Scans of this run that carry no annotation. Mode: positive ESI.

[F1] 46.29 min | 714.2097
         m/z       I(rel)
    573.5224          999
    354.9801          109
    371.0289          106
    655.3501           91
    574.7201           24
    696.5907           14
    280.8870           12
    615.6034           12
    429.1451           11

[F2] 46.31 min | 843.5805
         m/z       I(rel)
    583.5529          999
    658.6838          592
    825.7104          310
    603.4686          150
    651.5775          146
    785.6917          133
    483.3334          122
    783.6740          115
    184.1467          111
    657.6912           84
    660.5751           83
    807.5511           81
    757.9426           73
    826.6726           67
    653.4640           56
    584.7343           50
    519.3820           49
    656.6201           46
    577.5703           43
    781.8527           41
    824.6824           40
    565.5391           40

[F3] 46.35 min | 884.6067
         m/z       I(rel)
    627.5883          999
    797.5795          645
    699.6981          447
    258.1393          439
    783.6759          302
    802.7397          252
    866.7471          178
    579.9843          168
    792.7626          109
    826.7618          103
    624.6625          102
    852.6971           84
    791.9393           78
    865.9648           63
    828.5621           63
    821.6777           62
    600.2917           59
    790.5852           54
    825.7157           53
    416.4750           49
    737.4938           47
    698.9106           46

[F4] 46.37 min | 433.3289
         m/z       I(rel)
    275.0569          999
    289.0703          931
    141.0158          626
    127.0520          532
    320.8833          336
     85.0974          296
    293.1198          279
    322.8679          249
    307.1804          210
    415.2744          175
     99.0828          143
    148.9468          140
    416.3645           53
    318.9004           45
    238.8839           36
    388.2359           34
    211.0355           31
    370.3000           30
    323.9074           25
    377.2968           21
    424.7895           21
    209.0857           21

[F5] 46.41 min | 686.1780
         m/z       I(rel)
    355.0681          999
    223.0624          531
    299.0604          517
    281.0499          404
    285.0083          217
    429.0866          188
    225.0418          182
    359.0270          144
    341.0164          106
    361.0250           61
    149.0445           52
    297.0811           50
    360.0266           27
    371.1002           25
    266.9965           24
    184.0730           24
    357.0669           22
    221.0833           20
    343.0153           20
    431.0880           19
    239.0932           14
    167.0540           12

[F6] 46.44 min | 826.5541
         m/z       I(rel)
    627.5764          999
    808.6033          565
    641.7220          390
    767.5498          375
    184.1056          139
    741.7081          118
    809.6449           80
    725.6941           78
    790.6113           66
    222.0157           60
    768.6158           57
    714.9031           48
    739.5037           45
    724.9520           42
    766.8848           41
    524.4331           41
    269.2008           37
    343.2882           34
    769.4398           33
    654.6924           32
    643.7587           31
    305.9840           26

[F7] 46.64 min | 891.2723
         m/z       I(rel)
    873.7629          999
    705.7825          611
    606.3668          602
    872.7856          516
    803.6189          450
    858.6436          396
    607.2991          265
    859.6860          262
    832.0616          261
    832.9884          235
    706.8011          221
    691.6302          211
    830.7313          211
    628.8285          209
    593.4872          199
    833.7938          198
    804.7467          197
    845.7903          158
    617.5371          157
    657.6577          145
    746.5704          142
    805.6991          133

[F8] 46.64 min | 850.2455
         m/z       I(rel)
    222.0123          999
    120.9654          211
    184.0719          169
    223.0160          146
    650.5172           98
    651.5173           79
    124.0357           57
    224.0162           51
    341.3031           29
    628.5353           27
    649.5117           27
    342.3068           26
    102.0541           25
    629.5446           24
    200.2340           14
    137.1278           14
    652.1962           14
    462.7497           14
    243.0501           14
    365.9584           14
     97.0159           14
    422.2954           13

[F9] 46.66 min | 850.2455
         m/z       I(rel)
    815.1515          999
    355.1190          686
    221.9737          595
    748.5759          366
    650.5916          336
    445.1431          239
    371.1401          202
    503.2023          184
    429.1529          177
    281.1249          152
    749.5735          145
    222.9014          135
    577.2898          113
    651.5996           98
    341.0404           79
    832.6807           69
    628.7325           65
    266.9965           63
    519.1598           61
    649.6416           49
    790.6956           47
    813.5024           46

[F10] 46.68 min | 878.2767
         m/z       I(rel)
    355.0759          999
    815.2679          343
    371.1134          317
    445.1483          315
    503.1237          305
    429.1196          275
    281.0459          231
    577.1046          119
    341.0559          115
    819.6069          114
    814.6425           86
    519.1031           80
    266.9795           72
    791.5497           62
    297.0709           60
    355.6841           58
    223.0418           33
    593.1224           29
    695.6796           25
    389.0711           22
    206.9759           21
    463.3234           21

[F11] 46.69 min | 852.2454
         m/z       I(rel)
    817.1895          999
    355.0695          277
    357.0492          245
    356.0506          161
    793.6233          116
    371.0606          100
    431.0883           95
    447.1476           95
    505.1396           92
    281.0712           80
    579.2249           76
    445.0879           73
    373.1375           68
    503.1014           63
    446.1128           54
    429.1277           47
    504.2234           45
    372.1570           42
    430.1800           42
    341.0859           41
    578.3810           40
    577.2653           39

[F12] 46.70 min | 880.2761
         m/z       I(rel)
    355.0696          999
    817.2740          847
    357.0663          709
    356.0829          533
    793.5555          393
    281.1144          276
    371.0848          261
    505.1392          237
    447.1067          236
    445.1637          230
    429.0965          219
    373.1032          204
    431.1115          202
    372.1353          176
    446.2330          155
    816.4520          155
    503.2249          154
    504.1701          149
    430.1125          139
    266.9156          136
    283.0270          121
    282.0067          117

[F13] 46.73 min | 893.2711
         m/z       I(rel)
    837.6123          999
    805.5078          381
    875.6863          362
    848.8098          315
    647.6096          239
    747.6904          205
    548.5223          204
    609.3925          200
    808.8165          197
    695.7097          195
    763.7434          190
    653.8823          190
    708.7849          189
    520.7806          183
    707.5685          183
    593.2560          180
    605.5173          174
    874.8033          165
    794.8304          163
    819.3969          160
    835.2599          157
    627.5775          156

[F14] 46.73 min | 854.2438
         m/z       I(rel)
    819.3611          999
    357.1122          340
    818.6752          298
    356.0970          183
    355.0549          136
    358.1485          118
    431.1712          102
    447.1943           99
    795.6627           99
    359.0291           91
    373.2009           86
    505.1637           81
    506.3154           78
    794.5947           77
    371.0646           76
    283.1896           62
    507.2605           61
    836.7511           59
    372.0595           54
    282.0686           54
    521.2932           53
    446.2332           51

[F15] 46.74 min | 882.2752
         m/z       I(rel)
    357.1077          999
    819.3455          833
    355.1178          568
    358.1708          475
    794.6046          437
    795.6318          413
    356.0548          375
    283.0667          318
    447.1953          299
    359.0725          240
    431.1964          236
    818.4591          208
    373.1700          190
    184.0857          187
    505.2498          175
    506.1980          155
    430.1819          147
    507.2414          145
    432.1849          144
    581.1736          130
    374.2516          127
    372.2218          126

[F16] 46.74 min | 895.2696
         m/z       I(rel)
    877.7496          999
    651.6501          862
    876.8508          797
    709.5967          604
    835.0648          568
    839.5537          498
    835.8258          458
    797.6958          443
    847.3795          421
    635.5770          400
    813.5825          383
    866.6288          383
    807.6611          376
    838.6787          351
    701.1309          348
    841.8323          348
    710.7346          336
    597.6956          321
    264.2721          308
    678.4479          300
    809.9298          299
    778.7880          279

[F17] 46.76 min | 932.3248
         m/z       I(rel)
    286.9886          999
    287.9918          135
    304.9973           42
    486.2022           40
    774.5638           30
    584.9128           29
    599.1880           27
    628.6618           26
    100.8758           25
     94.8870           24
    245.7582           23
    104.9730           22

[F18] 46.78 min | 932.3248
         m/z       I(rel)
    286.9639          999
    627.6832          161
    287.9576          142
    913.8074          119
    914.8495          103
    896.6058          100
    874.7963           82
    647.3354           63
    845.6049           53
    847.5049           47
    349.1276           44
    894.6005           43
    873.9380           38
    268.9360           38
    844.8113           36
    668.6134           35
    870.5284           34
    872.5153           32
    305.0676           28
    802.0186           27
    853.8359           26
    494.2660           26

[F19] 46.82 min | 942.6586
         m/z       I(rel)
    924.7333          999
    857.6224          478
    780.5352          275
    757.6538          266
    802.4863          240
    844.9978          198
    797.7181          188
    925.7419          183
    880.7527          170
    882.6329          166
    904.5665          151
    628.4798          150
    649.4231          148
    651.5496          125
    627.4994          122
    870.7892          121
    884.8892          118
    910.9182          107
    658.2896          107
    778.6411          104
    568.7094           97
    360.2054           96

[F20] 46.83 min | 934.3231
         m/z       I(rel)
    287.0002          999
    916.4093          827
    674.7106          676
    287.9446          352
    629.6768          317
    828.7783          278
    898.7432          276
    876.6351          241
    649.5035          230
    815.6989          190
    848.7789          173
    871.8993          173
    794.5514          171
    627.7208          158
    692.5823          158
    772.6094          155
    833.7858          140
    749.7629          138
    847.6611          133
    875.6703          130
    872.5343          129
    877.7173          127

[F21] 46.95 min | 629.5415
         m/z       I(rel)
    342.3196          999
    341.3438          819
    343.3011          314
    345.2736          120
    270.2317           63
    269.2307           56
    203.1704           43
    271.2401           41
    611.5392           38
    267.2393           34
    344.1951           32
    555.5724           29
    396.3909           28
    289.2352           27
    204.1422           21
    327.2789           18
    189.1413           18
    175.0565           18
    163.1021           18
    373.3485           17
    395.4073           17
    171.0829           17

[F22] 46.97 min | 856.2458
         m/z       I(rel)
    184.0724          999
    769.4706           43
    124.9993           40
     95.1337           39
    222.0123           32
     95.0224           15

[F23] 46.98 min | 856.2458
         m/z       I(rel)
    856.2540          999
    183.9946          232
    821.2117          144
    769.5560          139
    796.5441           89
    671.6404           56
    797.6376           54
    755.6099           41
    357.0680           37
    820.5852           34
    359.0691           31
    358.1334           24
    838.6379           23
    507.1665           19
    673.6512           18
    837.7946           17
    221.9612           17
    819.3802           17
    433.1653           16
    447.0667           16
    448.0970           14
    611.5505           13

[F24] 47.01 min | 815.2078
         m/z       I(rel)
    673.6248          999
    629.6150          858
    674.6210          777
    630.6486          508
    183.9962          353
    796.7103          162
    797.7190          149
    628.6102          130
    755.5925          127
    544.4373           83
    756.6183           70
    627.6007           64
    782.7650           52
    185.0262           44
    675.5188           38
    545.5189           28
    771.6577           28
    783.7449           26
    631.6034           21
    754.7913           20
    632.6042           20
    691.6956           20

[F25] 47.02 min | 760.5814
         m/z       I(rel)
    183.9858          999
    619.5256          247
    717.4666          125
    701.5106          123
    575.5339          117
    184.9720           49
    742.6833           46
    700.5562           28
    742.0735           22
    186.0588           20
    589.5364           19
    281.0876           17
    504.3004           16
    505.2083           13
    496.3692           13
    637.5570           12
    522.3147           11

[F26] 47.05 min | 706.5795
         m/z       I(rel)
    184.0722          999
    185.0759          142
    186.0766          100
    124.9992           24
    187.0797           15

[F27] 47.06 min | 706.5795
         m/z       I(rel)
    184.0536          999
    184.9916          297
    186.0386          234
    688.6771          152
    187.0221           32

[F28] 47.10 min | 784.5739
         m/z       I(rel)
    184.0454          999
    185.0098          233
    725.5657          127
    726.6377          122
    643.6035          100
    185.9755           62
    724.6064           54
    766.6874           41
    741.5573           34
    723.5957           26
    601.5969           22
    600.6101           17
    577.6392           16
    765.8123           13
    686.6636           13
    207.9296           13
    521.4882           12
    697.5718           12
    599.5745           11
    503.3744           11

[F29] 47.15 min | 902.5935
         m/z       I(rel)
    884.5712          999
    604.6609          652
    603.6144          474
    319.0701          442
    885.4851          368
    843.6289          347
    642.6060          339
    870.5443          338
    717.6418          302
    844.6931          260
    842.7332          197
    756.6981          157
    320.1146          146
    801.7584          136
    512.4476          133
    826.7563          128
    856.8147          128
    514.4197          125
    719.6329          123
    725.5941          117
    584.3711          107
    815.7155          106

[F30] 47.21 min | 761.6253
         m/z       I(rel)
    621.5320          999
    577.5547          618
    183.9666          467
    744.5994          122
    719.4657           77
    622.2449           66
    184.9355           59
    703.5006           38
    727.5208           22
    524.3740           19
    726.7028           18
    745.7637           15
    725.8390           15
    704.5126           14
    506.2827           14
    578.6569           12
    186.1237           11
    733.0107           10

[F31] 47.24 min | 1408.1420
         m/z       I(rel)
    704.6476          999
    887.6887          652
    703.6373          606
    705.6138          576
    888.7073          514
    886.7043          276
    718.7041           51
    686.7010           31
    687.6136           29
    717.7450           29
    807.7897           22
    685.7787           18
    719.6827           17
   1349.2418           11
    367.1379           11
   1390.3995           11

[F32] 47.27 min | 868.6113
         m/z       I(rel)
    683.6816          999
    611.6483          871
    258.0942          856
    850.7325          535
    767.6593          418
    725.6127          348
    809.6183          285
    685.5707          245
    781.5773          186
    810.6504          169
    824.5560          159
    836.5558          127
    701.7261          127
    183.9364          124
    770.7361          120
    570.5051          120
    653.6803          110
    727.6825          108
    584.1932          106
    851.6072           98
    389.3426           95
    564.3962           93

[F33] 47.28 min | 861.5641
         m/z       I(rel)
    843.7966          999
    725.6768          977
    676.7029          735
    604.6407          282
    801.8367          250
    774.6948          245
    603.5636          199
    802.6566          152
    258.1422          144
    843.0016          139
    785.6042          139
    812.7406          134
    678.6760          131
    826.6232          115
    760.6990          109
    803.6608          100
    675.6224           95
    825.7788           93
    671.4720           92
    726.8093           91
    767.6942           89
    779.6276           87

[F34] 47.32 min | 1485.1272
         m/z       I(rel)
    965.7092          999
    782.6269          817
    703.6415          475
    796.5693           82
    964.8434           77
    781.6984           34
    704.6962           30
    685.7226           24
    717.6486           24
    885.7780           19
    906.7156           18
    783.4971           16
    780.7428           15
    963.6938           15
   1426.1888           15
    705.7068           11
    886.7339           11

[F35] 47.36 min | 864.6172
         m/z       I(rel)
    806.6377          999
    846.6554          782
    679.6824          590
    665.5499          327
    805.7955          146
    763.5597          143
    847.7031          119
    402.4374          115
    808.6405          103
    736.5750           93
    804.7322           92
    726.7454           91
    801.9058           91
    779.7755           88
    681.7288           86
    788.7268           81
    183.9332           79
    725.7064           75
    832.5808           74
    820.8132           66
    677.5067           64
    821.7566           64

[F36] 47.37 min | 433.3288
         m/z       I(rel)
    289.0832          999
    275.0987          978
    141.0643          642
    127.0647          566
    415.3591          409
    293.2211          330
    320.9191          316
    307.1771          246
    322.9303          201
    148.9787          194
     99.0710          167
    414.3506          155
    397.4345          103
    416.2852           78
    319.0296           70
    370.1856           52
    211.0952           50
    388.3040           43
    398.3393           38
    387.4015           34
    343.1881           33
    375.0707           33

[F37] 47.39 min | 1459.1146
         m/z       I(rel)
    939.6333          999
    756.5675          883
    703.5860          565
    770.5883           84
    940.5270           41
    717.6436           33
    685.6958           29
    859.6659           26
    757.2728           24
    880.6074           20
    725.7150           19
    886.8386           15
   1400.2416           13
    666.4498           12

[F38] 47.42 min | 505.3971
         m/z       I(rel)
    487.5201          999
    488.3990          629
    460.3529          355
    442.1975          154
    375.2892          154
    281.1850          148
    486.7092          134
    446.6563          133
    183.9084          122
    445.5341          107
    283.1935           91
    417.2049           82
    470.4005           82
    282.2438           79
    477.6543           77
    370.7917           76
    459.3555           76
    179.1590           61
    266.3014           55
    456.4284           54
    497.3829           54
    229.0166           50

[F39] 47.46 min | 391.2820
         m/z       I(rel)
    279.1510          999
    148.9723          963
    113.0862          322
    261.0168          239
    167.0349          228
    373.3056          121
    279.9715           29
    346.3076           27
    374.3848           19
    141.0901           16
    331.3128           15
    233.2060           14
    251.1271           14
    333.1327           12
    277.7898           11
    328.2933           11
    247.1258           11

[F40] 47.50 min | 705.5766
         m/z       I(rel)
    184.0722          999
    185.0759          261
    186.0766          112
    124.9992           34
    104.1066           10

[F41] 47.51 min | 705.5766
         m/z       I(rel)
    184.0364          999
    185.0016          330
    687.6048          167
    186.0104          141

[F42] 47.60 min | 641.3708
         m/z       I(rel)
    355.3386          999
    194.9635          931
    623.5417          364
    582.5156          176
    624.5189          165
    567.5557          120
    596.6216          120
    543.2895          114
    577.5020           96
    283.2966           93
    578.6232           86
    341.3093           80
    583.4598           79
    456.4052           74
    609.5801           74
    622.5834           73
    605.6274           69
    429.4435           65
    531.4890           62
    505.4304           58
    562.6152           57
    565.3565           55

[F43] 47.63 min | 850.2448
         m/z       I(rel)
    815.1810          999
    355.0491          693
    445.1940          233
    832.7329          218
    371.1017          216
    503.0732          191
    577.1432          187
    429.1507          186
    281.0345          177
    512.3345          147
    814.0940          127
    665.6818          113
    341.0739           98
    519.2538           78
    831.7531           75
    297.0839           71
    790.6433           70
    651.6812           59
    763.5149           59
    184.0725           58
    791.6908           48
    749.6528           46

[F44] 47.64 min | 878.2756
         m/z       I(rel)
    184.0719          999
    695.4978          563
    355.0676          232
    243.9821          177
    711.2486          175
    541.0546          157
    106.1232          140
    482.7610          133
    496.1449          128
    253.0068          128
    123.8620          122

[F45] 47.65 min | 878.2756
         m/z       I(rel)
    355.0613          999
    815.1588          431
    819.5656          380
    371.0976          320
    445.0773          295
    281.0141          213
    503.0896          211
    429.1445          210
    577.0720          151
    860.8083          115
    818.3502          107
    859.7294           87
    267.0831           72
    341.0426           69
    695.5068           55
    519.1813           50
    415.1403           36
    593.2720           36
    791.5724           35
    797.7811           34
    725.6902           33
    861.8198           32

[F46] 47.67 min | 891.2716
         m/z       I(rel)
    873.8129          999
    872.7244          741
    706.7469          639
    705.7932          542
    612.8227          508
    805.7308          450
    806.7096          394
    859.4962          391
    832.8450          348
    832.1161          313
    611.6981          297
    725.6150          287
    847.1477          266
    789.6807          227
    656.4822          225
    760.7131          221
    817.7180          219
    617.7179          215
    797.7634          205
    628.7081          204
    606.3127          203
    803.5784          197

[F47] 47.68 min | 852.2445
         m/z       I(rel)
    817.4126          999
    816.7821          496
    355.0541          453
    793.6110          411
    357.1417          362
    356.1564          329
    834.7439          253
    667.5631          207
    833.8683          155
    627.7212          145
    445.2226          136
    373.2157          106
    431.1537          106
    792.5116           94
    430.1252           92
    184.0994           87
    602.4094           86
    429.1872           85
    446.2522           84
    371.1823           78
    281.0572           77
    503.1753           76

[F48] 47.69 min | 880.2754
         m/z       I(rel)
    817.1866          999
    793.6252          917
    636.5803          841
    355.1448          666
    820.6342          532
    357.0829          525
    635.6650          518
    862.7520          379
    356.1491          319
    821.6378          257
    371.1243          237
    352.3187          220
    447.1902          212
    431.1635          207
    385.4186          197
    281.0871          191
    372.1382          179
    445.1271          175
    373.0876          171
    835.7211          170
    579.1888          167
    505.0775          160

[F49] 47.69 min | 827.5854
         m/z       I(rel)
    184.0721          999
    305.9789          223
    306.9795          178
    307.9792          116
    185.0758           71
    104.1067           66
    124.9994           16
    650.4724           16
    690.4160           16
    146.9813           13
    280.1638           12
    139.1629           12
    529.2664           11

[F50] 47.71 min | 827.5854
         m/z       I(rel)
    809.6422          999
    769.5587          829
    184.1103          387
    642.6008          359
    305.9864          319
    768.6997          278
    810.5613          211
    767.6958          198
    306.9679          187
    645.6980          144
    308.0595          139
    726.6979          123
    628.7322          121
    740.6726          113
    643.6381           84
    529.3237           83
    782.6506           74
    791.5546           69
    626.5758           66
    792.8341           62
    709.7961           59
    564.5992           55

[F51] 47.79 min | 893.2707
         m/z       I(rel)
    833.6538          999
    630.6111          970
    875.7231          912
    707.5991          902
    629.6658          782
    708.7068          687
    857.8027          602
    747.5923          584
    861.5590          532
    874.7750          449
    636.6273          429
    834.6234          410
    635.6429          368
    385.1676          356
    726.4958          335
    830.0081          320
    748.6636          301
    805.6731          297
    806.4568          297
    791.6587          279
    848.7776          278
    605.5046          267

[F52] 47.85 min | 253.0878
         m/z       I(rel)
    211.0259          999
    235.1806          981
    195.0264          744
    217.1534          323
    207.2179          180
    193.0878          155
    197.0711           77
    195.9042           76
    123.1280           68
    147.1077           48
    210.1429           47
    236.2782           46
    171.1811           45
    169.0568           45
    155.1335           45
    153.0998           42
    177.0951           35
    211.8648           35
    141.1588           33
    179.2006           32
    175.0786           31
    183.1274           29

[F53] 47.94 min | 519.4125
         m/z       I(rel)
    502.5416          999
    501.5102          840
    474.3546          244
    500.5850          192
    503.3325          174
    504.2158          162
    281.2451          109
    459.4615           99
    461.4079           96
    456.3458           79
    484.4527           67
    137.1259           60
    473.0803           51
    475.3138           45
    460.3237           43
    462.5228           43
    403.1942           42
    487.4346           42
    361.3431           42
    405.3489           36
    510.5952           36
    313.3189           35

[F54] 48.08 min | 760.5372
         m/z       I(rel)
    183.9908          999
    576.5664          190
    184.9816          151
    743.7897          121
    620.6686          101
    702.5872           68
    577.5313           67
    505.2426           57
    504.2355           52
    523.4280           50
    506.1645           50
    725.6421           48
    744.7999           47
    703.6803           45
    743.1616           44
    282.0605           42
    649.5306           42
    701.6533           40
    432.1909           34
    283.0919           34
    281.1044           31
    186.1329           25

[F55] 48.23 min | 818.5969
         m/z       I(rel)
    633.6041          999
    183.9567          197
    800.6112          124
    759.5513           90
    561.7228           63
    758.3892           61
    184.9638           46
    801.5754           45
    632.7126           38
    631.6069           36
    799.9912           34
    518.4003           34
    760.6183           30
    258.0240           27
    731.3746           26
    677.6250           25
    520.3227           24
    754.8405           23
    591.3802           20
    577.5527           19
    786.6591           18
    773.7372           18

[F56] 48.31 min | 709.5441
         m/z       I(rel)
    184.0722          999
    185.0759          365
    186.0766          307
    187.0799           46
    124.9992           29

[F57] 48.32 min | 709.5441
         m/z       I(rel)
    184.0206          999
    185.0096          454
    186.0164          373
    187.0721           54
    664.6899           12

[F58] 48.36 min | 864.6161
         m/z       I(rel)
    728.5510          999
    679.6884          903
    806.6095          842
    846.7367          588
    651.6791          359
    805.7301          194
    184.0738          173
    540.7061          159
    829.5922          124
    777.9905          106
    681.5326           98
    779.7002           93
    804.7678           91
    680.8704           88
    847.8580           80
    821.8234           79
    729.8889           73
    801.3398           69
    591.6440           59
    706.8251           57
    665.9294           56
    783.7838           55

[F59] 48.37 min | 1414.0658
         m/z       I(rel)
    707.6053          999
    706.6284          602
    708.5895          599
    721.5826          144
    722.6224           88
    720.6007           84
   1355.1334           63
    890.7163           55
    891.6841           42
    889.6294           32
    792.6730           17
    793.7407           12
    709.4059           10

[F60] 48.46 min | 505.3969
         m/z       I(rel)
    487.4283          999
    488.4156          669
    460.3436          511
    445.3589          273
    417.0242          227
    447.2847          183
    265.2705          160
    496.8254          129
    266.1781          124
    283.0489          119
    406.3219          103
    415.2347          102
    281.0869           94
    367.2779           92
    431.3606           87
    331.3235           80
    249.0627           78
    442.3800           76
    459.4078           76
    419.1798           70
    267.1824           70
    340.0925           70

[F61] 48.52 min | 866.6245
         m/z       I(rel)
    681.6692          999
    807.6467          342
    808.8046          298
    848.6525          255
    184.0643          173
    728.7173          156
    730.6796          111
    803.7780          109
    768.7681           94
    583.5178           81
    659.8276           77
    729.9816           76
    682.6230           75
    779.7545           75
    765.6890           74
    771.7550           70
    785.3641           68
    860.3619           67
    627.6636           63
    849.8281           60
    683.6841           58
    806.6583           55

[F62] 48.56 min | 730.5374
         m/z       I(rel)
    184.0220          999
    671.5284          589
    670.5785          385
    712.6735           78
    185.0184           76
    547.5107           60
    546.5651           51
    669.5210           33
    545.6297           18
    672.5303           13

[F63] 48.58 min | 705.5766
         m/z       I(rel)
    183.9874          999
    185.1012          558
    687.6551          247
    186.0370           57
    503.5396           39
    663.5427           32

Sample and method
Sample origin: Mus musculus
Mass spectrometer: LTQ Orbitrap Velos Pro
Study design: Lipidomics of mouse lung after infection with wild-type or mutant H7N9 influenza virus, compared with mock inoculation. Lungs were collected at 1, 2, 4 and 7 days after infection with about 5 biological replicates per group.
Preparation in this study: Lung homogenized in ammonium bicarbonate; MPLEx chloroform/methanol extraction, lipid (organic) phase analysed by LC-MS/MS on LTQ Orbitrap Velos Pro, positive mode.
Method: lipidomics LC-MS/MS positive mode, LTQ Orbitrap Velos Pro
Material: lung
Time: 1 days
Data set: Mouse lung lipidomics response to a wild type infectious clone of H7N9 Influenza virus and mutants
